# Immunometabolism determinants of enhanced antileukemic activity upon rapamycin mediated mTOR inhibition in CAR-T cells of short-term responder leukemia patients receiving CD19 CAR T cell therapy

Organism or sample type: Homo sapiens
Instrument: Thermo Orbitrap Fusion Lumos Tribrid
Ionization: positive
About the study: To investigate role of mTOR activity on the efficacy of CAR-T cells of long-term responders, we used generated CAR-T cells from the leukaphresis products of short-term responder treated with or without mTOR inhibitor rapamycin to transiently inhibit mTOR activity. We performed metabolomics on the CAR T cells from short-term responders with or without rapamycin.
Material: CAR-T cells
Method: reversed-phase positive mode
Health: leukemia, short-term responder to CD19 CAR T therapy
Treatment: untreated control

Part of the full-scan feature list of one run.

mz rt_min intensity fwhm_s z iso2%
415.232 12.33 3.3e5 80 - -
197.154 12.34 9.0e5 9 - -
425.311 12.34 4.6e5 5 - -
215.164 12.34 4.1e5 6 - -
236.162 12.35 1.8e6 6 1 -
327.142 12.35 1.1e6 13 - -
230.248 12.36 1.6e6 4 - -
322.186 12.36 1.3e6 8 - -
350.217 12.36 8.5e5 11 - -
286.958 12.36 7.9e5 4 - -
284.961 12.36 7.5e5 4 - -
346.310 12.36 2.9e5 18 - -
401.178 12.38 1.1e6 16 1 -
396.223 12.41 6.4e5 20 - -
335.184 12.41 4.4e5 76 - -
475.215 12.42 4.9e5 11 - -
379.173 12.42 3.7e5 135 - -
268.191 12.43 5.1e5 6 - -
470.259 12.43 4.1e5 13 - -
460.223 12.43 3.3e5 36 - -
272.258 12.44 1.1e6 3 - -
243.159 12.44 7.3e5 5 - -
238.180 12.44 4.4e5 4 - -
254.248 12.44 3.5e5 3 - -
286.201 12.44 2.9e5 16 - -
199.169 12.45 1.2e6 67 - -
454.265 12.45 5.6e5 38 - -
256.191 12.45 3.8e5 4 - -
288.254 12.45 3.1e5 8 - -
424.254 12.46 2.9e5 20 - -
302.196 12.47 8.2e5 10 - -
200.237 12.47 8.2e5 4 - -
533.257 12.47 5.4e5 32 - -
440.322 12.47 4.2e5 6 - -
228.196 12.47 3.2e5 3 - -
344.207 12.48 1.1e6 4 - -
293.137 12.48 4.7e5 88 - -
349.162 12.48 3.9e5 12 - -
185.154 12.49 3.0e5 10 - -
288.290 12.50 6.2e5 4 - -
408.259 12.50 6.2e5 18 - -
392.264 12.50 4.8e5 24 - -
167.143 12.50 4.7e5 7 - -
378.249 12.50 3.4e5 38 - -
445.241 12.50 2.9e5 60 - -
311.222 12.51 1.4e6 25 1 -
351.215 12.51 1.1e6 30 - -
163.075 12.51 4.0e5 13 - -
401.158 12.51 3.7e5 15 - -
261.110 12.52 4.5e5 9 - -
557.220 12.53 5.5e5 6 - -
386.187 12.53 4.3e5 21 - -
214.253 12.54 1.3e6 5 - -
552.265 12.54 4.3e5 4 - -
300.217 12.55 3.0e5 7 - -
225.185 12.56 3.6e5 68 - -
241.180 12.56 3.1e5 15 - -
240.196 12.58 5.8e5 5 - -
591.299 12.58 4.3e5 41 - -
288.217 12.58 3.1e5 20 - -
271.190 12.58 6.9e5 16 - -
258.206 12.58 5.5e5 4 - -
444.228 12.58 4.3e5 22 - -
151.148 12.58 4.2e5 4 - -
427.194 12.58 3.9e5 68 - -
295.170 12.60 1.2e6 56 1 -
388.233 12.60 3.6e5 93 - -
587.304 12.60 3.6e5 49 - -
471.258 12.60 3.0e5 50 - -
227.146 12.60 2.9e5 59 - -
230.248 12.61 7.8e5 4 - -
304.212 12.61 4.0e5 32 - -
313.181 12.62 4.8e5 52 - -
297.170 12.63 9.1e5 11 - -
489.230 12.64 3.2e5 44 - -
395.168 12.64 2.9e5 97 - -
297.186 12.65 7.7e5 58 - -
274.201 12.68 3.7e5 10 - -
393.189 12.68 2.9e5 19 - -
192.138 12.69 4.8e5 3 - -
500.379 12.70 1.4e6 6 1 -
239.201 12.70 5.4e5 27 - -
227.164 12.72 2.9e5 20 - -
362.181 12.73 3.5e5 4 - -
256.181 12.74 1.3e6 60 - -
344.243 12.74 7.4e5 17 - -
327.217 12.74 5.6e5 62 - -
451.231 12.75 5.8e5 7 - -
429.248 12.76 5.0e5 5 - -
211.169 12.77 1.4e6 6 - -
193.159 12.77 9.8e5 7 - -
291.196 12.77 8.8e5 11 - -
175.148 12.77 7.0e5 7 - -
229.180 12.77 5.5e5 6 - -
191.143 12.77 3.4e5 9 - -
349.199 12.78 1.2e6 41 - -
411.237 12.78 4.8e5 129 - -
466.264 12.78 4.8e5 22 - -
509.273 12.78 2.9e5 8 - -
301.076 12.79 1.7e6 4 1 -
257.175 12.79 9.5e5 7 - -
293.109 12.79 6.0e5 4 - -
557.179 12.79 4.0e5 3 - -
165.164 12.79 2.9e5 11 - -
302.233 12.81 7.0e5 29 - -
183.174 12.81 4.4e5 35 - -
370.192 12.81 3.3e5 49 - -
251.201 12.81 1.6e6 8 1 -
575.304 12.81 7.2e5 40 - -
597.325 12.81 3.6e5 9 - -
527.246 12.81 3.2e5 48 - -
451.270 12.81 3.1e5 9 - -
302.306 12.82 1.2e6 4 - -
426.306 12.82 3.9e5 2 - -
343.188 12.84 7.4e5 4 - -
498.364 12.84 4.5e5 6 - -
358.222 12.84 4.2e5 80 - -
169.122 12.84 3.7e5 97 - -
103.955 12.85 2.9e5 60 - -
258.279 12.86 4.2e5 2 - -
428.233 12.86 3.1e5 14 - -
223.169 12.87 1.1e6 6 - -
239.183 12.87 1.1e6 53 - -
273.188 12.87 8.5e5 56 - -
300.217 12.87 3.5e5 17 - -
318.300 12.87 3.4e5 3 - -
374.254 12.87 3.0e5 93 - -
262.178 12.88 1.6e6 4 - -
343.211 12.88 3.5e5 65 - -
224.063 12.89 5.7e5 4 - -
527.283 12.89 3.8e5 46 - -
265.180 12.90 7.1e5 44 - -
225.061 12.90 4.8e5 3 - -
248.059 12.90 4.8e5 4 - -
272.186 12.90 4.6e5 5 - -
376.196 12.91 3.2e5 18 - -
423.199 12.93 5.3e5 39 - -
297.206 12.93 4.4e5 60 - -
432.259 12.93 4.3e5 55 - -
225.149 12.94 7.4e5 6 - -
272.222 12.94 5.8e5 5 - -
254.212 12.94 5.8e5 4 - -
343.295 12.94 5.7e5 4 - -
633.345 12.94 3.3e5 35 - -
360.238 12.95 5.4e5 94 - -
559.309 12.95 5.4e5 43 - -
337.200 12.95 4.8e5 121 - -
339.216 12.95 4.0e5 99 - -
502.269 12.95 3.1e5 29 - -
422.239 12.95 3.0e5 6 - -
511.289 12.95 2.9e5 12 - -
279.195 12.96 4.8e5 84 - -
330.227 12.96 3.4e5 68 - -
359.168 12.96 3.3e5 87 - -
348.238 12.96 3.2e5 25 - -
414.300 12.96 3.2e5 2 - -
429.191 12.97 3.4e5 9 - -
263.201 12.97 3.1e5 13 - -
279.232 12.98 1.3e6 5 - -
355.246 12.99 1.0e6 4 - -
297.243 13.00 1.0e6 4 - -
333.264 13.00 9.2e5 5 - -
435.236 13.00 6.2e5 4 - -
282.279 13.00 3.1e5 3 - -
413.253 13.01 8.8e5 5 - -
395.242 13.01 4.3e5 58 - -
407.204 13.01 4.2e5 62 - -
430.280 13.01 3.9e5 5 - -
506.296 13.02 3.5e5 78 - -
558.421 13.03 1.4e6 6 1 -
485.272 13.03 6.5e5 43 - -
121.065 13.03 3.7e5 4 - -
393.189 13.03 3.3e5 29 - -
513.231 13.03 3.0e5 10 - -
409.162 13.04 1.9e6 4 1 -
432.238 13.04 1.3e6 4 1 -
307.153 13.04 6.6e5 6 - -
249.185 13.04 6.0e5 34 - -
265.105 13.04 3.2e5 23 - -
287.148 13.04 2.9e5 7 - -
412.321 13.07 3.9e5 3 - -
328.248 13.07 3.0e5 8 - -
415.211 13.08 5.5e5 4 - -
399.238 13.08 4.4e5 34 - -
171.138 13.08 3.5e5 3 - -
226.123 13.09 8.9e5 4 - -
445.241 13.09 3.4e5 25 - -
308.192 13.10 3.6e5 30 - -
153.127 13.11 3.5e5 124 - -
149.023 13.12 1.1e6 4 - -
285.206 13.12 1.0e6 20 - -
449.149 13.12 7.9e5 12 - -
177.055 13.12 7.1e5 4 - -
495.257 13.12 4.8e5 106 - -
223.096 13.12 4.5e5 3 - -
217.122 13.12 3.8e5 6 - -
279.121 13.12 3.5e5 61 - -
446.275 13.12 3.5e5 29 - -
459.257 13.12 3.3e5 61 - -
307.189 13.13 2.0e6 33 - -
448.291 13.13 3.5e5 55 - -
417.210 13.13 3.5e5 77 - -
263.164 13.14 1.0e6 5 - -
277.179 13.14 6.6e5 14 - -
321.205 13.14 4.5e5 32 - -
360.202 13.14 4.2e5 52 - -
543.314 13.14 3.8e5 29 - -
388.269 13.14 3.1e5 29 - -
242.212 13.17 9.7e5 7 - -
363.217 13.17 3.7e5 23 - -
341.232 13.18 4.5e5 10 - -
421.259 13.18 3.5e5 20 - -
241.180 13.19 4.3e5 41 - -
272.258 13.19 4.3e5 3 - -
462.270 13.19 3.2e5 22 - -
556.405 13.20 3.4e5 4 - -
103.955 13.20 2.9e5 18 - -
631.330 13.21 4.3e5 71 - -
111.522 13.21 4.1e5 43 - -
167.070 13.21 3.6e5 38 - -
537.305 13.21 3.4e5 36 - -
426.218 13.21 3.0e5 14 - -
768.538 13.22 1.3e6 3 - -
557.293 13.22 6.7e5 108 - -
555.277 13.22 5.5e5 71 - -
573.288 13.22 5.4e5 64 - -
571.309 13.22 3.9e5 65 - -
414.216 13.22 3.7e5 4 - -
439.269 13.22 3.3e5 26 - -
313.201 13.22 3.0e5 29 - -
449.349 13.23 5.1e5 5 - -
221.190 13.23 3.9e5 10 - -
253.216 13.23 3.4e5 25 - -
527.246 13.23 3.2e5 4 - -
369.152 13.23 3.1e5 16 - -
437.193 13.24 8.6e5 4 - -
432.238 13.24 5.7e5 4 - -
539.283 13.24 5.4e5 83 - -
272.222 13.24 3.9e5 9 - -
333.167 13.24 9.0e5 5 - -
255.122 13.24 8.8e5 7 - -
237.112 13.24 6.7e5 5 - -
191.179 13.24 4.8e5 5 - -
263.201 13.24 3.2e5 10 - -
300.254 13.24 3.1e5 5 - -
509.236 13.24 3.0e5 5 - -
171.138 13.25 8.8e5 4 - -
276.193 13.25 8.6e5 4 - -
444.228 13.25 3.5e5 42 - -
471.258 13.25 3.3e5 20 - -
404.228 13.25 3.2e5 10 - -
526.287 13.27 4.7e5 7 - -
455.264 13.27 4.0e5 86 - -
219.174 13.27 3.6e5 19 - -
277.143 13.27 3.1e5 3 - -
267.122 13.28 7.7e5 9 - -
331.002 13.28 7.2e5 5 - -
285.132 13.28 4.8e5 19 - -
414.285 13.28 3.4e5 4 - -
332.170 13.28 3.1e5 8 - -
229.144 13.28 2.9e5 28 - -
419.242 13.29 3.0e5 3 - -
671.362 13.29 2.9e5 5 - -
269.211 13.30 1.4e6 6 - -
216.138 13.30 4.8e5 3 - -
183.138 13.30 3.3e5 27 - -
474.270 13.30 3.1e5 14 - -
133.065 13.31 4.0e5 7 - -
297.133 13.32 1.4e6 21 - -
453.189 13.32 7.9e5 6 - -
431.206 13.32 7.8e5 7 - -
673.377 13.32 2.9e5 4 - -
300.181 13.34 2.9e5 15 - -
616.463 13.35 1.0e6 6 1 -
422.275 13.35 2.9e5 7 - -
591.298 13.36 3.5e5 4 - -
629.314 13.36 3.4e5 31 - -
283.190 13.37 1.6e6 6 1 -
378.248 13.37 3.0e5 24 - -
448.165 13.38 1.6e6 4 1 -
515.246 13.38 5.7e5 88 - -
300.217 13.38 5.5e5 4 - -
305.174 13.38 4.9e5 11 - -
457.204 13.38 4.6e5 29 - -
465.191 13.38 4.3e5 2 - -
379.246 13.38 3.6e5 19 - -
507.295 13.38 2.9e5 5 - -
527.284 13.38 2.9e5 9 - -
452.249 13.39 8.6e5 11 - -
328.248 13.39 6.2e5 13 - -
434.275 13.39 4.3e5 79 - -
569.293 13.39 4.1e5 120 - -
537.267 13.39 3.6e5 33 - -
479.262 13.39 3.6e5 75 - -
599.340 13.39 3.4e5 50 - -
495.296 13.39 3.0e5 27 - -
449.253 13.39 3.0e5 24 - -
446.275 13.40 3.7e5 14 - -
587.303 13.40 3.3e5 8 - -
571.273 13.40 3.1e5 7 - -
281.211 13.41 5.4e5 45 - -
365.232 13.41 5.2e5 86 - -
525.267 13.41 3.6e5 54 - -
423.274 13.41 3.3e5 11 - -
402.358 13.44 3.8e5 4 - -
281.138 13.45 1.6e6 6 - -
337.235 13.45 1.2e6 7 - -
655.367 13.45 3.6e5 12 - -
543.314 13.45 3.3e5 11 - -
404.220 13.46 1.7e6 4 1 -
135.080 13.46 1.1e6 8 - -
279.232 13.46 1.0e6 9 - -
453.168 13.46 9.1e5 5 - -
397.200 13.46 4.2e5 4 - -
325.237 13.46 3.4e5 10 - -
583.346 13.46 3.2e5 17 - -
527.246 13.46 2.9e5 12 - -
315.180 13.46 2.9e5 17 - -
464.285 13.47 3.9e5 22 - -
333.205 13.47 3.2e5 34 - -
295.191 13.48 1.4e6 8 - -
330.264 13.48 5.6e5 33 - -
284.331 13.48 4.7e5 3 - -
400.342 13.48 4.3e5 3 - -
519.277 13.48 3.2e5 4 - -
235.133 13.49 1.1e6 8 - -
374.254 13.49 3.7e5 28 - -
145.101 13.49 3.4e5 45 - -
336.223 13.49 3.0e5 4 - -
481.241 13.50 6.0e5 151 - -
186.185 13.50 3.8e5 3 - -
249.221 13.50 3.3e5 6 - -
313.237 13.51 1.4e6 11 1 -
307.226 13.51 4.4e5 9 - -
421.220 13.51 3.9e5 83 - -
787.667 13.51 3.1e5 5 - -
233.154 13.51 3.1e5 36 - -
689.371 13.52 2.9e5 16 - -
251.164 13.53 1.1e6 7 - -
267.232 13.53 8.6e5 8 - -
191.143 13.53 7.9e5 5 - -
231.211 13.53 4.2e5 7 - -
243.195 13.53 3.5e5 45 - -
395.168 13.53 3.5e5 18 - -
453.283 13.53 3.4e5 10 - -
225.185 13.53 3.0e5 8 - -
256.227 13.54 6.4e5 5 - -
213.185 13.54 3.0e5 9 - -
534.255 13.55 4.0e5 2 - -
459.257 13.55 3.5e5 33 - -
550.322 13.56 4.6e5 52 - -
483.294 13.56 4.6e5 67 - -
537.304 13.56 4.1e5 13 - -
490.301 13.58 3.7e5 77 - -
541.299 13.59 6.3e5 74 - -
172.170 13.59 4.5e5 4 - -
531.278 13.59 4.4e5 115 - -
111.044 13.59 3.3e5 5 - -
471.258 13.59 2.9e5 17 - -
467.262 13.60 7.0e5 89 - -
460.327 13.60 3.0e5 8 - -
355.070 13.61 5.8e5 10 - -
191.179 13.61 5.5e5 8 - -
615.335 13.61 4.6e5 77 - -
391.247 13.61 4.4e5 42 - -
151.148 13.61 4.3e5 6 - -
585.288 13.61 3.0e5 20 - -
674.504 13.62 1.0e6 7 1 -
326.378 13.62 7.5e5 4 - -
167.070 13.62 3.5e5 17 - -
591.299 13.62 3.3e5 6 - -
462.306 13.62 3.2e5 29 - -
244.227 13.62 3.1e5 2 - -
321.205 13.62 3.1e5 9 - -
387.237 13.62 3.1e5 12 - -
268.227 13.62 2.9e5 3 - -
330.227 13.62 2.9e5 4 - -
671.361 13.63 3.2e5 17 - -
511.289 13.63 3.2e5 34 - -
404.228 13.64 3.0e5 10 - -
611.157 13.65 1.8e6 4 1 -
628.184 13.65 1.4e6 4 1 -
502.293 13.65 5.1e5 4 - -
437.254 13.65 4.0e5 78 - -
292.176 13.65 3.5e5 12 - -
571.272 13.65 3.3e5 13 - -
386.290 13.65 3.0e5 20 - -
369.263 13.66 5.0e5 12 - -
407.242 13.66 4.5e5 81 - -
388.269 13.66 2.9e5 13 - -
270.243 13.67 7.6e5 21 - -
599.341 13.67 4.7e5 30 - -
423.274 13.67 4.0e5 36 - -
534.327 13.67 3.6e5 23 - -
544.341 13.67 3.5e5 9 - -
363.252 13.67 3.0e5 12 - -
183.174 13.67 3.0e5 4 - -
611.341 13.67 2.9e5 9 - -
460.270 13.68 7.5e5 4 - -
337.105 13.68 4.9e5 3 - -
